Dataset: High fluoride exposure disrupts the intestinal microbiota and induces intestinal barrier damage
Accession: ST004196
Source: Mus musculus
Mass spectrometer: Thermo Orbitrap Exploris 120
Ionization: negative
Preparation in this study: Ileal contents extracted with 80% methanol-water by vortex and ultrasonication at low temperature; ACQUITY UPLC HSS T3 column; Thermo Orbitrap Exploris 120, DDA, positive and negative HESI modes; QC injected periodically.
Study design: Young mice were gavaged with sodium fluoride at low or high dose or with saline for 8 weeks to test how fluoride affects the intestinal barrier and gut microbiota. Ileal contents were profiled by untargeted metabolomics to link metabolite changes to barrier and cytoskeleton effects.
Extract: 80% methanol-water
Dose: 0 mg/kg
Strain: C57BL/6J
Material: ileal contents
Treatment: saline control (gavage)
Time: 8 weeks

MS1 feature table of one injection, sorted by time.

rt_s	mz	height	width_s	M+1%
1	146.9383	1.7e6	5	-
8	146.9383	1.7e6	3	-
8	88.9879	1.1e6	3	-
9	89.0243	2.9e6	1	-
12	89.0243	2.9e6	1	-
14	146.9383	1.8e6	7	-
17	146.9383	1.8e6	4	-
18	89.0243	3.0e6	2	-
22	146.9383	1.8e6	9	-
23	89.0243	2.8e6	2	-
23	89.0242	3.1e6	2	-
24	88.9879	1.2e6	12	-
26	88.9878	1.3e6	1	-
27	88.9878	1.2e6	1	-
30	88.9879	1.0e6	4	-
30	294.8791	5.4e5	2	18
30	304.9080	2.6e6	2	18
30	170.8329	1.1e6	2	6
30	168.8359	5.7e5	2	-
31	148.9494	9.5e5	3	13
31	275.9054	7.6e5	3	12
31	502.9169	1.0e6	2	42
31	472.9237	6.4e5	2	-
31	376.9093	5.1e5	2	42
31	500.9186	1.6e6	2	-
31	501.9198	9.4e5	2	-
31	306.9069	6.8e5	3	21
31	392.8868	4.7e5	2	21
31	150.9466	4.6e5	3	-
32	418.8918	2.5e6	2	20
32	516.8961	2.5e6	2	45
32	262.9295	1.9e6	3	24
32	532.8731	1.4e6	2	38
32	434.8662	7.2e5	3	18
32	320.8856	5.7e5	3	-
32	312.9023	5.6e5	2	16
32	548.8481	5.4e5	2	29
32	602.8819	5.0e5	2	60
32	130.9833	1.1e6	3	13
32	289.9486	9.1e5	3	26
32	278.9068	7.9e5	3	14
32	244.9634	7.0e5	2	29
32	276.9524	5.8e5	2	-
32	503.0158	2.9e6	1	37
32	487.0383	2.3e6	1	52
32	304.9129	2.0e6	1	-
32	518.9929	1.0e6	1	31
32	616.9962	1.0e6	1	60
32	146.9608	8.5e5	3	-
32	632.9731	7.0e5	1	42
32	601.0183	6.9e5	1	62
33	389.0354	3.3e6	1	23
33	275.0555	3.3e6	1	9
33	473.1580	1.3e6	1	29
33	359.1776	1.3e6	1	22
33	382.0218	9.0e5	1	-
33	405.0123	8.3e5	1	13
33	603.1159	8.1e5	1	-
33	291.0279	7.9e5	2	-
33	202.1193	5.3e5	2	-
33	245.0623	4.8e5	1	-
33	356.9228	2.1e6	1	-
33	340.9453	2.1e6	1	33
33	441.0455	1.7e6	1	-
33	222.0368	1.5e6	1	-
33	436.1261	1.4e6	1	-
33	457.0229	1.3e6	1	-
33	268.0420	1.2e6	1	-
33	284.0195	1.0e6	1	-
33	470.9031	8.1e5	1	31
33	287.0841	7.3e5	1	-
33	571.0032	6.0e5	1	-
33	443.0431	5.5e5	1	-
33	368.1416	5.3e5	1	-
33	252.1018	5.3e5	1	-
33	408.9328	2.0e6	1	33
33	411.0297	1.8e6	2	-
33	336.0289	1.6e6	1	18
33	424.9099	1.5e6	1	-
33	343.0424	1.5e6	1	-
33	509.0331	1.3e6	1	43
33	525.0102	1.0e6	1	-
33	476.9204	9.1e5	2	-
33	355.0710	8.9e5	1	-
33	577.0202	7.4e5	1	-
33	495.1523	7.2e5	1	-
33	352.0064	6.5e5	1	-
33	290.0224	6.5e5	1	-
33	427.1654	5.9e5	1	-
33	386.1292	5.3e5	3	-
33	540.9879	4.5e5	1	-
33	395.0525	3.5e6	1	22
33	463.0399	3.5e6	1	29
33	310.9300	3.0e6	2	-
33	531.0275	2.4e6	1	25
33	479.0161	1.8e6	2	16
33	472.0040	9.2e5	2	-
33	492.8971	8.0e5	1	-
33	404.0166	7.9e5	1	-
33	358.0107	6.2e5	1	-
